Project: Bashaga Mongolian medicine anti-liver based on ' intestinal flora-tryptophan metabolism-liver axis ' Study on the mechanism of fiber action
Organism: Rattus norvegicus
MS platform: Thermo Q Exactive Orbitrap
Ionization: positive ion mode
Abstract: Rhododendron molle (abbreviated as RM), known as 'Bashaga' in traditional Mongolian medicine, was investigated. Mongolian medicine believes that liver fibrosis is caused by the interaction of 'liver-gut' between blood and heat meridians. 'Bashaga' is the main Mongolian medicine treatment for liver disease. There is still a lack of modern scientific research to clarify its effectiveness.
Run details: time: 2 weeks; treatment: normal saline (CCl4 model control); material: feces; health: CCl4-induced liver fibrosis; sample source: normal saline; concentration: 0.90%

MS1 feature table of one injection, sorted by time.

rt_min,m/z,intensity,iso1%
3.61,627.3393,2.7e5,-
3.61,477.3212,2.6e5,-
3.61,107.0497,2.1e5,-
3.61,287.1644,2.1e5,-
3.64,424.1971,9.0e5,-
3.64,219.1383,7.6e5,-
3.64,269.2114,7.3e5,-
3.64,403.1392,3.0e5,-
3.68,653.3071,1.4e6,42
3.68,541.3491,1.1e6,-
3.68,363.1803,1.1e6,-
3.68,419.2911,1.1e6,-
3.68,327.2169,9.3e5,-
3.68,321.2426,9.0e5,-
3.68,251.2008,8.8e5,-
3.68,517.3289,8.4e5,-
3.68,335.2220,8.3e5,-
3.68,359.2696,7.8e5,-
3.68,467.2762,7.8e5,-
3.68,326.1965,7.3e5,-
3.68,411.2362,7.2e5,-
3.68,374.2778,7.0e5,-
3.68,186.2219,6.6e5,-
3.68,901.3664,6.4e5,-
3.68,323.2584,6.3e5,-
3.68,661.2733,5.9e5,-
3.68,325.2740,5.2e5,-
3.68,391.2102,5.1e5,-
3.68,471.3099,5.0e5,-
3.68,399.2727,4.8e5,-
3.68,239.0552,4.7e5,-
3.68,389.1237,4.1e5,-
3.68,443.2798,3.3e5,-
3.68,425.2155,3.2e5,-
3.68,563.3561,3.2e5,-
3.68,421.2584,3.1e5,-
3.68,457.2949,3.1e5,-
3.68,375.2167,3.1e5,-
3.68,114.0738,3.1e5,-
3.68,183.0655,2.7e5,-
3.68,289.2165,2.6e5,-
3.68,565.3710,2.6e5,-
3.68,439.2846,2.3e5,-
3.71,635.3078,2.0e6,37
3.71,602.2236,1.6e6,36
3.71,399.1422,1.2e6,-
3.71,181.0862,8.4e5,-
3.71,639.2913,7.9e5,-
3.71,567.1865,7.9e5,-
3.71,403.3538,7.5e5,-
3.71,657.2897,7.0e5,-
3.71,305.2476,5.1e5,-
3.71,607.1791,4.9e5,-
3.71,369.2426,4.8e5,-
3.71,585.1971,4.7e5,-
3.71,239.1281,4.4e5,-
3.71,607.3127,4.3e5,-
3.71,343.1182,4.1e5,-
3.71,221.1175,3.8e5,-
3.71,430.2262,3.5e5,-
3.71,459.3107,3.3e5,-
3.71,441.3001,3.3e5,-
3.71,321.1696,3.1e5,-
3.71,433.2207,2.7e5,-
3.71,157.1015,1.9e5,-
3.75,432.2419,1.1e6,-
3.75,414.3060,3.7e5,-
3.75,249.1853,3.3e5,-
3.75,455.2786,2.4e5,-
3.75,357.2427,1.7e5,-
3.79,176.0709,1.9e6,-
3.79,211.0968,1.8e6,-
3.79,375.3223,1.7e6,33
3.79,262.2380,1.5e6,-
3.79,375.1808,1.1e6,-
3.79,387.2532,9.0e5,25
3.79,405.1911,7.7e5,-
3.79,455.3146,7.5e5,-
3.79,339.2534,6.1e5,-
3.79,351.2319,4.4e5,-
3.79,425.2514,4.0e5,-
3.79,514.3203,3.4e5,-
3.79,267.1957,3.3e5,-
3.79,427.3211,3.1e5,-
3.79,393.2267,3.0e5,-
3.79,277.1802,3.0e5,-
3.79,299.2372,2.4e5,-
3.79,341.2476,2.1e5,-
3.79,303.1959,1.9e5,-
3.82,190.0502,1.4e6,-
3.82,351.2533,9.3e5,-
3.82,144.0810,7.7e5,-
3.82,440.1942,6.6e5,-
3.82,609.3287,6.3e5,-
3.82,139.1120,4.8e5,-
3.86,287.0915,8.1e5,-
3.93,295.2268,1.9e6,-
3.93,277.2164,1.8e6,17
3.93,405.2638,1.5e6,-
3.93,384.2384,1.5e6,29
